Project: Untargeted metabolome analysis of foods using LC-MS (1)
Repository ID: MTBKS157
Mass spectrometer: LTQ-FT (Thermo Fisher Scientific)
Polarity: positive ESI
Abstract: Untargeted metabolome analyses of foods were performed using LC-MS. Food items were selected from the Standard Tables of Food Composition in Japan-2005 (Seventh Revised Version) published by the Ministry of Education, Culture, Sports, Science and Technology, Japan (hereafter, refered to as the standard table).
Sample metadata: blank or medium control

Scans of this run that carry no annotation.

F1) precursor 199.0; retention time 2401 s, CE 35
83.0,"25" 95.1,"22" 97.1,"34" 100.0,"18"
105.0,"18" 107.1,"51" 121.1,"40" 124.9,"29"
129.1,"11" 141.2,"16" 157.9,"100" 171.0,"24"
178.0,"20" 181.2,"86"

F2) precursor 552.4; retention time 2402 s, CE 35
283.2,"48" 313.1,"41" 404.1,"64" 509.1,"55"
515.4,"48" 518.0,"53" 522.6,"26" 524.0,"48"
534.2,"35" 535.6,"100"

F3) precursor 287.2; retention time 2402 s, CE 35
137.5,"13" 149.1,"6" 175.0,"21" 181.2,"23"
198.8,"23" 214.8,"22" 217.1,"9" 229.1,"20"
231.4,"13" 241.0,"80" 242.4,"13" 246.0,"41"
249.7,"17" 269.1,"100"

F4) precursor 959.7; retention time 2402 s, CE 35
904.0,"57" 959.6,"100"

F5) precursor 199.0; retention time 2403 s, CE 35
95.1,"24" 97.3,"9" 98.2,"8" 106.7,"16"
109.0,"15" 109.9,"7" 111.1,"23" 121.0,"39"
122.1,"10" 125.2,"7" 138.1,"13" 156.1,"12"
158.0,"100" 181.1,"53"

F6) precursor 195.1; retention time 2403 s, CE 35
107.2,"14" 133.0,"30" 137.5,"7" 138.1,"100"
154.0,"45" 177.2,"22"

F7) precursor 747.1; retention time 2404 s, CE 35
726.8,"100"

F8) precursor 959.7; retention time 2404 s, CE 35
569.1,"100"

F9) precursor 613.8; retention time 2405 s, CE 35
497.9,"100" 595.0,"40"

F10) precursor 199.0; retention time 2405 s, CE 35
71.1,"29" 82.9,"14" 93.0,"10" 94.9,"9"
97.1,"21" 107.0,"15" 109.2,"13" 111.0,"23"
139.2,"9" 142.0,"12" 158.1,"100" 175.8,"16"
181.1,"32" 182.3,"9"

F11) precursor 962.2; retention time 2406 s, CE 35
825.4,"25" 962.6,"100"

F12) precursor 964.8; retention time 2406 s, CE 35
435.5,"30" 477.4,"21" 920.7,"94" 946.5,"100"

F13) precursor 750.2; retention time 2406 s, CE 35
528.0,"100" 679.0,"69"

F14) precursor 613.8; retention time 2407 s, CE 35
260.7,"90" 428.9,"64" 453.0,"61" 471.1,"97"
495.0,"27" 572.1,"29" 572.9,"28" 575.9,"49"
579.2,"45" 585.3,"38" 593.8,"74" 595.3,"57"
596.2,"100" 599.6,"43"

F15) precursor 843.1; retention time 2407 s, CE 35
654.7,"100"

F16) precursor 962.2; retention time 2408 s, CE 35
448.2,"80" 533.6,"33" 726.6,"100" 878.1,"28"
897.7,"29" 934.7,"88" 962.4,"91"

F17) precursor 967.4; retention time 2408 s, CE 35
931.6,"100"

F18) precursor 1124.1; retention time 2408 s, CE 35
947.1,"22" 990.4,"28" 1087.2,"41" 1103.7,"100"

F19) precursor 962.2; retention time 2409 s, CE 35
276.2,"58" 809.5,"38" 943.7,"31" 948.1,"100"

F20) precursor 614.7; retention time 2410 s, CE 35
251.4,"100" 569.1,"53"

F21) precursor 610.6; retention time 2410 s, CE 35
325.5,"23" 520.2,"54" 564.9,"100" 592.5,"50"
601.4,"43"

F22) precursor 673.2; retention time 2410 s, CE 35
364.3,"39" 469.1,"100" 471.9,"13" 530.5,"53"
584.4,"20" 626.8,"74" 655.2,"38" 673.0,"41"

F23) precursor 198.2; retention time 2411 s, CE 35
68.9,"13" 82.9,"100" 86.1,"16" 93.0,"40"
94.9,"25" 97.0,"88" 110.9,"12" 121.0,"85"
128.2,"17" 139.1,"21" 156.3,"36" 157.1,"38"
180.2,"11" 181.4,"18"

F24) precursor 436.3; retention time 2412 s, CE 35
144.9,"4" 261.0,"3" 391.0,"100" 412.2,"6"
418.8,"9"

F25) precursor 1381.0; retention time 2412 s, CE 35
400.1,"77" 470.6,"23" 566.0,"100"

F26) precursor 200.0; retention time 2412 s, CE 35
71.0,"4" 74.0,"10" 83.0,"5" 98.0,"18"
110.9,"5" 112.0,"32" 115.0,"11" 120.9,"6"
148.9,"5" 158.9,"100" 164.1,"16" 176.6,"7"
182.1,"51" 183.1,"7"

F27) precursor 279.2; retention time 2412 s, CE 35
144.8,"4" 147.2,"5" 148.9,"16" 165.2,"3"
166.9,"8" 197.1,"7" 204.9,"100" 223.4,"4"
233.5,"12" 261.0,"10" 262.2,"25"

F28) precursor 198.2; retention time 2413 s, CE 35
59.9,"17" 79.0,"30" 81.0,"48" 82.8,"67"
86.0,"22" 96.9,"100" 99.9,"43" 107.0,"34"
111.1,"31" 113.9,"18" 120.9,"50" 125.0,"22"
128.2,"28" 179.9,"94"

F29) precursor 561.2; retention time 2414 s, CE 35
165.2,"52" 309.9,"100" 400.9,"38" 514.7,"86"
525.1,"95"

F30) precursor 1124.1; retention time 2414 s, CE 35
638.2,"100" 993.8,"82" 1091.3,"65"
